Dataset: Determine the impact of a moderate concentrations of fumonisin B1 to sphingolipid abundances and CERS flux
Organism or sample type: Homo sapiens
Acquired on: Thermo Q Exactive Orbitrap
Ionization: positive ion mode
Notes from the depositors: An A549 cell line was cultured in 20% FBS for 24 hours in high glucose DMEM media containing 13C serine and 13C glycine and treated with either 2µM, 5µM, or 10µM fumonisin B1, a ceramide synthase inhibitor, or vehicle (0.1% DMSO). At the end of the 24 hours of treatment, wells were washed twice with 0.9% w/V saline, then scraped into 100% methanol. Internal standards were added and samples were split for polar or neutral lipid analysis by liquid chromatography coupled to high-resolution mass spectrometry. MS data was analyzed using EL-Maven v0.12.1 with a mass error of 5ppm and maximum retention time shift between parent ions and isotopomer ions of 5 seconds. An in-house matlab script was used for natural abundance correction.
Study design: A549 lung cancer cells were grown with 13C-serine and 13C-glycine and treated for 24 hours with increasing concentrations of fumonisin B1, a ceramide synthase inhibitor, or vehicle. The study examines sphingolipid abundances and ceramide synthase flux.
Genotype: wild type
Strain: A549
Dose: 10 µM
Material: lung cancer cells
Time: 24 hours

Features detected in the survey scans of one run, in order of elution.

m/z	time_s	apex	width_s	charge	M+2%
389.041	101	1.6e5	16	-	-
276.902	101	6.1e5	16	-	-
564.897	101	4.6e5	18	-	-
646.900	101	3.2e5	15	-	-
508.935	101	3.2e5	15	-	-
572.967	102	1.7e6	17	1	-
342.931	102	7.1e5	21	-	-
355.047	102	3.1e5	13	-	-
736.974	102	4.3e5	13	1	32
590.938	102	1.9e5	16	-	-
728.903	102	1.9e5	14	-	-
654.970	103	8.9e5	15	1	31
392.044	103	5.1e5	19	-	-
409.964	103	3.1e5	17	-	-
648.897	103	2.2e5	14	-	-
532.006	103	2.2e5	14	-	-
440.909	103	1.8e5	15	-	-
463.016	103	1.2e5	20	-	-
434.009	103	1.0e6	18	-	-
506.938	103	8.2e5	16	-	-
285.996	103	6.7e5	27	-	-
670.944	103	3.3e5	13	-	-
450.003	103	2.8e5	16	-	-
374.057	103	1.4e5	15	-	-
730.900	103	1.4e5	13	-	-
522.912	103	1.4e5	15	-	-
588.941	104	5.8e5	15	-	-
340.072	104	5.5e5	17	-	-
574.964	104	4.9e5	17	1	-
474.047	104	4.3e5	17	-	-
326.057	104	2.1e5	14	-	-
492.922	104	1.5e5	15	-	-
679.015	104	1.2e6	13	1	-
640.955	104	1.5e5	16	-	-
314.983	104	1.4e5	15	-	-
378.069	104	1.4e5	12	-	-
244.011	104	1.4e5	21	-	-
228.037	105	8.5e5	26	-	-
362.095	105	8.1e5	12	-	-
500.993	105	7.8e5	16	-	-
